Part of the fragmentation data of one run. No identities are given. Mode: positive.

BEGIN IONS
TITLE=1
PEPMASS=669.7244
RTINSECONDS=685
200.2355 3
230.2490 9
240.2686 6
440.4826 100
441.4878 31
442.4909 5
667.4114 3
667.4621 4
667.5139 15
END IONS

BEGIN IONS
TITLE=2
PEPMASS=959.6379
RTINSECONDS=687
307.2634 14
707.4534 11
957.6581 9
959.6381 100
END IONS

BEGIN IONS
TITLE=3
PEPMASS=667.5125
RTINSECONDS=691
200.2357 1
230.2488 2
240.2728 1
440.4846 14
441.4859 3
467.3392 1
496.2702 1
665.4540 2
665.5035 1
665.9513 1
667.5112 100
END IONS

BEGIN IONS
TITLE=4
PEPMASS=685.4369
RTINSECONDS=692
200.2365 14
230.2450 8
258.2780 5
339.1582 8
367.1882 5
629.3817 8
630.3726 6
682.1272 10
682.4636 15
682.5280 6
682.7954 11
683.4277 10
683.5377 10
685.4353 100
END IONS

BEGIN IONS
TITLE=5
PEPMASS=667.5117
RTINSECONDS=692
200.2409 1
230.2472 2
240.2693 1
337.2014 1
440.4843 15
441.4880 3
467.3342 1
509.3446 1
665.4492 1
665.9529 1
667.5124 100
END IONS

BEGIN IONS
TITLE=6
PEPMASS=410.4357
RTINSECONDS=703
200.2352 5
212.2378 19
213.2414 4
214.2155 7
228.2674 4
230.2509 3
240.2711 12
242.2490 3
243.2490 3
394.4402 4
410.4363 100
END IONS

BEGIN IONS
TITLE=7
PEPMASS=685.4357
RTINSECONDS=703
685.4357 100
END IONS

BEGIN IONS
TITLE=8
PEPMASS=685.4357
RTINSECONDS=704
685.4356 100
END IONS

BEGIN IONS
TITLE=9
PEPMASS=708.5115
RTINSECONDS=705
439.2054 12
495.2676 74
496.2697 24
497.2692 4
551.3289 94
552.3325 34
553.3362 8
607.3911 100
608.3936 39
609.3975 8
663.4528 79
664.4568 38
665.4584 10
708.5125 18
END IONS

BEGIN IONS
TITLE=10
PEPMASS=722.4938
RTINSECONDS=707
439.2038 4
495.2663 24
496.2706 8
551.3287 28
552.3317 10
607.3913 29
608.3946 12
663.4536 22
664.4571 11
685.4356 100
686.4393 25
END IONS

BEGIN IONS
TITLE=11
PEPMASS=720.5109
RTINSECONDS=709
435.3066 4
439.2046 16
440.2081 4
495.2665 87
496.2685 26
497.2691 4
551.3304 100
552.3331 35
553.3319 7
607.3920 90
608.3964 35
609.3973 6
663.4535 64
664.4561 33
665.4594 6
685.4359 80
717.5621 8
718.5676 4
END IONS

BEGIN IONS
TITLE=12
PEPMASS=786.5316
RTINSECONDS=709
123.0911 12
124.0870 100
125.0839 25
128.1046 10
129.1033 4
200.2409 3
496.2711 3
551.3270 7
607.3913 15
608.3906 4
663.4528 11
664.4598 3
783.0589 3
END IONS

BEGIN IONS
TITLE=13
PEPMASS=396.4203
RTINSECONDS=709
186.1861 5
200.2395 8
210.2215 8
212.2347 42
213.2420 7
214.2155 14
224.2329 7
230.2458 13
238.2491 9
242.2480 9
280.3028 7
339.1589 9
378.4047 23
379.4235 7
396.4209 100
END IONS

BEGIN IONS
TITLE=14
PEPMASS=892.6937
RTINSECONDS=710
228.2690 11
230.2482 100
231.2521 15
END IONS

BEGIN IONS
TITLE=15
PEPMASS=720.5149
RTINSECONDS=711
200.2390 8
230.2428 7
258.2733 5
435.3060 7
439.2031 7
495.2677 89
496.2712 24
551.3274 100
552.3294 28
553.3302 5
607.3914 81
608.3937 47
609.4087 7
663.3903 5
663.4557 86
664.4460 24
665.4554 6
685.4335 80
717.5605 15
END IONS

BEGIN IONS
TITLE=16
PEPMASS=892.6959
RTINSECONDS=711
228.2687 12
230.2484 100
231.2516 16
END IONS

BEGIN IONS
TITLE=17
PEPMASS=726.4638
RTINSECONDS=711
685.4346 100
686.4388 46
687.4402 10
END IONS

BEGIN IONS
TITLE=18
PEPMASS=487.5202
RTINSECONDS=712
230.2481 91
231.2514 14
258.2796 100
259.2835 19
END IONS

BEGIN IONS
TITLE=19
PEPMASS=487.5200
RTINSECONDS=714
230.2485 91
231.2508 17
258.2793 100
259.2823 22
END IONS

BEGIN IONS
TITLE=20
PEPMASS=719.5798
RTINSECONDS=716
214.2495 3
230.2476 8
258.2821 4
339.1550 3
495.2669 4
551.3271 7
552.3244 3
607.3930 7
608.4014 3
663.4508 6
716.5067 10
717.0070 5
717.5163 6
719.5800 100
END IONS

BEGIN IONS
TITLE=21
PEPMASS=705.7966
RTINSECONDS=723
200.2365 10
230.2454 12
252.2265 7
258.2789 13
367.1914 6
495.2647 14
505.3353 6
510.3191 7
551.3267 13
607.3887 26
608.3920 6
641.5131 7
663.4545 14
690.7941 7
703.5556 7
705.7980 100
END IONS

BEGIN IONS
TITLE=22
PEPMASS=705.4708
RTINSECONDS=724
200.2368 16
230.2504 20
258.2781 100
311.1326 11
495.2702 22
505.3323 12
506.3345 10
551.3298 24
597.3947 9
607.3890 24
608.4022 9
641.5125 15
663.4594 25
690.4556 12
702.4815 11
705.4678 97
END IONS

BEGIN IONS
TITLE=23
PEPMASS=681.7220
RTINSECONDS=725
230.2482 100
231.2508 16
END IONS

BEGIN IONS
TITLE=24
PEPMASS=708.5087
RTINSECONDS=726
230.2498 9
231.2547 4
258.2297 3
258.2793 100
259.2823 20
495.2664 6
551.3264 7
607.3886 7
641.5139 11
642.5128 6
663.4565 5
705.4626 21
705.7957 28
706.1398 28
706.4796 28
706.8132 14
708.4996 3
END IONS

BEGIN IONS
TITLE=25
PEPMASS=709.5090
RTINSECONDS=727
200.2388 8
230.2482 10
258.2789 100
259.2863 27
260.2831 4
367.1923 3
495.2704 5
496.2758 4
551.3348 4
607.3908 5
641.5052 12
642.5054 7
663.4551 7
705.7975 6
706.1450 28
706.4807 35
706.8172 22
707.1446 10
707.4879 11
END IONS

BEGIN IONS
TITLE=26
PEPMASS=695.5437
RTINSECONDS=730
200.2369 3
230.2477 2
258.2831 2
311.1249 2
339.1587 2
440.4847 14
441.4864 6
692.9688 2
693.4855 3
695.5447 100
END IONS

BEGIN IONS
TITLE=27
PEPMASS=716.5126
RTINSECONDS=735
230.2469 13
307.2687 5
311.1269 8
339.1611 5
576.3930 8
577.3986 6
585.4016 4
713.4726 4
716.5123 100
END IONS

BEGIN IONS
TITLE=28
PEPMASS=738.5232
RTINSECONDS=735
200.2361 17
230.2487 20
307.2661 7
311.1316 10
339.1611 9
505.3365 7
735.1567 15
735.4462 9
735.4886 11
738.5238 100
END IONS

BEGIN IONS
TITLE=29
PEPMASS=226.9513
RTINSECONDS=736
58.0679 20
71.0871 5
116.9726 14
128.1439 8
148.9634 10
198.2209 8
212.2382 100
END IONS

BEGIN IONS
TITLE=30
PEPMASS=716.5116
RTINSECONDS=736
200.2402 7
214.2539 4
230.2483 5
252.2309 6
258.2753 4
307.2621 7
311.1264 7
339.1572 7
576.4099 4
576.8759 4
585.4099 4
716.5121 100
END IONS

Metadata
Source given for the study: food metagenome
Acquired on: maXis
Method: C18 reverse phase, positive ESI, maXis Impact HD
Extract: ethanol-water (9:1)
Title: GFOP - Food - Plate1-26;28
Tags: Food, Global FoodOmics, GFOP, Beverage
MassIVE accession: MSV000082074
